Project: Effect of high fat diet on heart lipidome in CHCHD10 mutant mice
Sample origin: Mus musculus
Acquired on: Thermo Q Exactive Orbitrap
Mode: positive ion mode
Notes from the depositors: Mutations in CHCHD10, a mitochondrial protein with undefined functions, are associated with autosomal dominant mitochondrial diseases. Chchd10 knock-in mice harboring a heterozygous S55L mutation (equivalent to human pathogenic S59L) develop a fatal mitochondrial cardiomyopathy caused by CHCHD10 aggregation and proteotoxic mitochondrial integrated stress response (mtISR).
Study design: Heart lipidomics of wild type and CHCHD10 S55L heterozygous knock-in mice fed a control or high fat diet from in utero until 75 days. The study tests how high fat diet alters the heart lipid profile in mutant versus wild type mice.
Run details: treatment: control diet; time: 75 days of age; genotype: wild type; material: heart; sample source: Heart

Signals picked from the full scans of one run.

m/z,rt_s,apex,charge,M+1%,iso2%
307.2625,332,3.5e5,-,-,-
1019.6053,332,3.3e5,-,-,-
468.3675,333,4.9e6,1,31,-
337.2727,333,1.0e6,1,27,-
303.2312,333,9.0e5,1,23,-
604.2906,333,5.1e5,1,25,-
651.4080,333,5.0e5,-,-,-
662.2788,333,4.2e5,-,-,-
1085.6519,333,3.8e5,-,-,-
480.2976,333,3.3e5,-,-,-
430.3518,333,3.1e5,-,-,-
528.3082,334,2.9e6,1,29,-
470.3838,334,1.9e6,1,37,-
1061.6517,334,1.8e6,1,70,-
1021.6215,334,9.5e5,-,-,-
610.3087,334,8.4e5,1,28,-
548.3335,334,6.7e5,-,-,-
1043.6048,334,6.3e5,1,57,-
997.6216,334,5.1e5,-,-,-
412.3410,334,4.9e5,-,-,-
550.2887,334,4.1e5,-,-,-
675.4445,334,3.6e5,-,-,-
586.3485,335,1.6e6,1,35,-
598.3481,335,6.3e5,1,32,-
627.2982,335,6.0e5,1,39,-
509.3412,335,4.2e5,-,-,-
450.3567,336,2.2e6,1,28,-
530.2862,336,9.2e5,-,-,-
504.3057,336,7.5e5,-,-,-
398.3256,338,5.1e6,1,25,-
474.3573,338,1.0e6,1,36,-
284.3305,339,2.6e6,1,23,-
569.3028,339,1.0e6,-,-,-
392.3125,339,4.2e5,-,-,-
478.3275,339,3.1e5,-,-,-
581.3073,340,1.5e6,1,23,-
782.5675,340,1.2e6,1,49,-
584.3106,340,9.2e5,1,36,18
807.5709,340,6.0e5,1,64,-
352.3201,340,4.1e5,-,-,-
354.3357,340,3.8e5,-,-,-
759.5700,340,3.6e5,-,-,-
394.3283,340,3.1e5,-,-,-
599.3177,341,1.1e6,1,30,-
500.3727,341,8.7e5,1,42,-
621.3002,341,6.1e5,1,39,-
552.3438,341,3.5e5,-,-,-
677.3141,341,3.4e5,-,-,-
608.3099,342,4.9e6,1,33,-
339.2886,342,4.6e6,1,24,3
533.2838,342,1.3e6,1,36,-
511.3025,342,1.3e6,1,27,-
562.3491,342,9.9e5,1,34,6
1139.7005,342,6.8e5,1,59,-
844.5965,342,4.8e5,1,70,-
522.2560,342,4.1e5,1,31,-
500.2737,343,2.1e6,1,25,-
493.2915,343,4.6e5,1,50,-
516.2490,343,3.3e5,-,-,-
800.5714,345,8.5e5,1,58,15
618.3513,345,6.4e5,1,34,-
664.4285,345,3.6e5,1,38,-
507.2687,347,5.6e6,1,24,4
449.2652,347,3.5e6,1,26,5
595.3166,347,8.8e5,1,29,11
515.3830,347,7.3e5,1,32,-
523.2435,347,7.1e5,1,32,-
991.5466,347,5.8e5,-,-,-
370.3308,347,5.0e5,-,-,-
1013.5295,347,4.3e5,1,59,-
530.3440,347,4.0e5,-,-,-
645.3319,347,3.3e5,1,39,-
494.3827,347,3.2e5,1,42,-
508.3390,348,5.5e6,1,28,5
756.5452,348,1.4e6,1,49,-
529.2505,348,1.2e6,1,26,-
531.3460,348,3.1e5,1,25,-
545.2247,348,3.1e5,-,-,-
302.3047,349,2.1e6,1,20,-
284.2941,349,4.9e5,1,25,-
712.5192,350,1.9e6,1,40,10
528.4245,350,5.8e5,1,30,-
598.3492,350,4.3e5,1,37,-
402.3572,352,1.8e6,1,27,-
566.2639,352,9.2e5,1,22,-
504.3077,352,8.3e5,-,-,-
550.2895,353,4.3e6,1,29,6
387.2886,353,1.1e6,1,33,-
572.2718,353,8.7e5,1,38,-
1055.6076,353,4.3e5,1,69,-
668.4931,354,2.5e6,1,40,11
493.2920,354,4.9e5,1,40,-
1045.6205,354,3.3e5,1,60,-
505.3475,354,3.3e5,-,-,-
534.2947,355,5.4e6,1,24,8
476.3727,355,5.2e6,1,31,5
342.3359,355,1.1e6,1,21,-
1013.6513,355,3.5e5,-,-,-
1023.6377,355,3.5e5,-,-,-
270.3149,356,1.3e6,1,18,-
991.6705,356,5.8e5,-,-,-
478.3278,356,5.1e5,-,-,-
586.3078,356,3.9e5,1,17,-
542.4407,358,2.3e6,1,37,7
450.3570,358,2.1e6,1,31,-
624.4667,359,2.3e6,1,35,8
461.3034,359,5.0e5,-,-,-
506.3597,359,5.0e5,1,51,-
368.3155,359,4.1e5,-,-,-
594.3520,360,2.0e6,1,40,14
483.2855,360,7.8e5,1,20,-
256.2993,360,6.8e5,1,20,-
331.2405,360,5.9e5,-,-,-
732.5454,360,5.0e5,1,36,-
610.3694,360,3.6e5,-,-,-
499.2592,360,3.3e5,-,-,-
466.3281,360,3.1e5,-,-,-
610.3264,361,6.6e5,1,44,-
658.5088,361,3.3e5,-,-,-
368.3516,362,3.7e6,1,24,-
360.3620,362,3.9e5,-,-,-
580.4407,363,1.9e6,1,41,-
567.3540,363,7.4e5,-,-,-
540.4460,363,5.4e5,-,-,-
551.3802,365,1.8e6,-,-,-
528.3919,365,1.4e6,-,-,-
629.3145,365,8.8e5,-,-,-
612.3233,365,8.8e5,-,-,-
688.5194,365,7.2e5,-,-,-
606.3073,365,5.8e5,-,-,-
1065.6830,366,3.1e6,1,60,-
504.3428,366,1.5e6,-,-,-
502.3877,366,1.3e6,-,-,-
1050.7456,366,8.7e5,1,68,-
1055.6413,367,2.2e6,1,68,-
536.4154,367,1.1e6,-,-,-
462.2971,368,1.6e6,1,26,-
580.3599,368,1.3e6,1,34,-
1026.6577,368,1.2e6,2,178,-
1018.1280,369,1.4e6,2,153,-
1023.6405,369,1.0e6,-,-,-
644.4928,369,9.1e5,-,-,-
1014.1538,370,4.2e6,1,27,-
765.9859,370,3.9e6,2,78,-
1003.1604,370,2.3e6,2,69,-
515.3124,370,2.1e6,2,67,-
1020.1315,370,1.3e6,-,-,-
523.3004,370,1.1e6,-,-,-
496.3983,371,2.6e6,-,-,-
1011.1443,371,1.5e6,-,-,-
762.9773,371,1.4e6,2,88,-
414.3571,371,1.3e6,1,32,-
580.2916,371,1.2e6,-,-,-
492.3893,371,1.0e6,-,-,-
530.3227,373,1.7e6,1,34,-
586.3075,373,1.2e6,-,-,-
600.4662,373,1.0e6,-,-,-
651.4437,373,1.0e6,-,-,-
603.2973,373,9.7e5,-,-,-
594.3745,373,8.8e5,-,-,-
1023.7236,375,1.6e6,-,-,-
1062.6851,375,1.4e6,-,-,-
471.3869,376,4.2e6,1,21,-
511.3865,376,1.6e6,-,-,-
566.3477,376,6.5e5,-,-,-
619.3667,376,6.0e5,-,-,-
795.5244,376,5.5e5,-,-,-
1015.7418,376,5.2e5,-,-,-
1079.7713,377,3.3e6,1,52,17
522.3877,377,2.8e6,-,-,-
1056.7835,377,1.4e6,-,-,-
509.3328,377,1.2e6,-,-,-
346.3326,377,1.1e6,-,-,-
1088.7008,377,9.9e5,1,55,-
1076.7578,377,7.2e5,-,-,-
550.3508,377,5.5e5,-,-,-
1049.7376,378,1.9e6,-,-,-
527.3853,378,1.1e6,-,-,-
1069.7155,378,8.7e5,1,57,-
1008.6988,378,8.3e5,-,-,-
339.2885,378,7.8e5,-,-,-
612.3230,378,7.7e5,1,25,-
357.2562,378,7.2e5,-,-,-
1081.6579,378,6.3e5,1,88,-
486.3452,378,4.8e5,-,-,-
620.3907,378,4.5e5,-,-,-
1065.6835,380,5.0e6,1,57,25
556.4403,380,1.1e6,1,37,-
1071.7215,380,9.8e5,-,-,-
525.2753,380,4.0e5,-,-,-
448.3626,380,3.8e5,-,-,-
529.3109,380,3.8e5,-,-,-
991.7228,380,3.4e5,-,-,-
613.3504,380,3.4e5,-,-,-
636.3571,380,3.4e5,-,-,-
975.6386,381,2.9e6,1,53,-
504.3434,381,1.7e6,1,42,-
982.6820,381,1.6e6,1,52,-
1004.6652,381,1.5e6,1,37,-
949.6234,381,8.5e5,1,43,-
